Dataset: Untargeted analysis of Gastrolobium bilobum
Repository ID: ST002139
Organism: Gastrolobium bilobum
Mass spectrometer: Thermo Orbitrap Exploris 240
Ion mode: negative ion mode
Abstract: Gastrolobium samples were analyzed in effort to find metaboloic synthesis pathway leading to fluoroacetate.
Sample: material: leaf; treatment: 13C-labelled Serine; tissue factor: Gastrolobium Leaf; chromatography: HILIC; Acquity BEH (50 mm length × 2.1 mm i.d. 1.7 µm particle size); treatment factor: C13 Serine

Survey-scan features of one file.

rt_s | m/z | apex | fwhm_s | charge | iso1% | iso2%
213 | 189.8615 | 5.8e4 | 6 | - | - | -
213 | 260.9163 | 1.5e5 | 15 | - | - | -
213 | 256.8463 | 8.4e4 | 5 | - | - | -
213 | 115.9207 | 2.9e5 | 5 | - | - | -
213 | 245.8948 | 1.6e5 | 6 | - | - | -
214 | 216.8805 | 1.4e5 | 7 | - | - | -
214 | 218.8765 | 7.8e4 | 8 | - | - | -
214 | 185.9112 | 6.6e4 | 7 | - | - | -
214 | 221.9029 | 8.6e4 | 8 | - | - | -
214 | 284.8410 | 6.7e4 | 7 | - | - | -
214 | 229.9010 | 1.9e5 | 11 | - | - | -
214 | 132.8679 | 1.4e5 | 4 | - | - | -
215 | 93.0079 | 3.6e5 | 2 | - | - | -
215 | 262.9116 | 5.4e4 | 1 | - | - | -
215 | 199.8050 | 1.0e5 | 5 | - | - | -
215 | 227.0591 | 5.5e4 | 5 | - | - | -
215 | 100.9291 | 4.9e4 | 3 | - | - | -
215 | 114.9341 | 7.2e4 | 12 | - | - | -
216 | 100.9356 | 1.5e5 | 1 | - | - | -
216 | 93.0079 | 3.5e5 | 3 | - | - | -
216 | 99.9257 | 9.3e4 | 1 | - | - | -
217 | 100.9290 | 5.0e4 | 2 | - | - | -
218 | 99.9258 | 9.3e4 | 1 | - | - | -
218 | 100.9364 | 1.3e5 | 1 | - | - | -
218 | 102.9378 | 5.9e4 | 13 | - | - | -
218 | 117.9287 | 1.6e5 | 14 | - | - | -
218 | 100.9292 | 5.6e4 | 1 | - | - | -
218 | 144.9159 | 5.4e4 | 2 | - | - | -
219 | 68.0016 | 1.3e5 | 1 | - | - | -
219 | 218.8539 | 8.3e4 | 8 | - | - | -
219 | 136.8916 | 3.5e5 | 15 | - | - | -
219 | 93.0079 | 3.7e5 | 6 | - | - | -
219 | 99.9259 | 9.2e4 | 1 | - | - | -
219 | 100.9292 | 5.5e4 | 2 | - | - | -
220 | 130.9397 | 6.5e4 | 5 | - | - | -
220 | 135.8948 | 1.4e5 | 13 | - | - | -
220 | 100.9362 | 1.4e5 | 1 | - | - | -
220 | 144.9158 | 5.3e4 | 3 | - | - | -
221 | 96.0203 | 5.1e4 | 4 | - | - | -
221 | 98.9391 | 3.9e5 | 17 | - | - | -
221 | 100.9292 | 4.9e4 | 2 | - | - | -
221 | 100.9379 | 5.5e4 | 2 | - | - | -
222 | 227.0552 | 5.8e4 | 2 | - | - | -
223 | 100.9380 | 5.5e4 | 1 | - | - | -
223 | 211.9145 | 6.1e4 | 3 | - | - | -
223 | 144.9157 | 5.9e4 | 3 | - | - | -
223 | 227.0543 | 5.6e4 | 2 | - | - | -
224 | 144.9303 | 5.4e4 | 1 | - | - | -
224 | 99.9258 | 1.1e5 | 5 | - | - | -
225 | 100.9291 | 6.5e4 | 3 | - | - | -
226 | 100.9368 | 1.3e5 | 1 | - | - | -
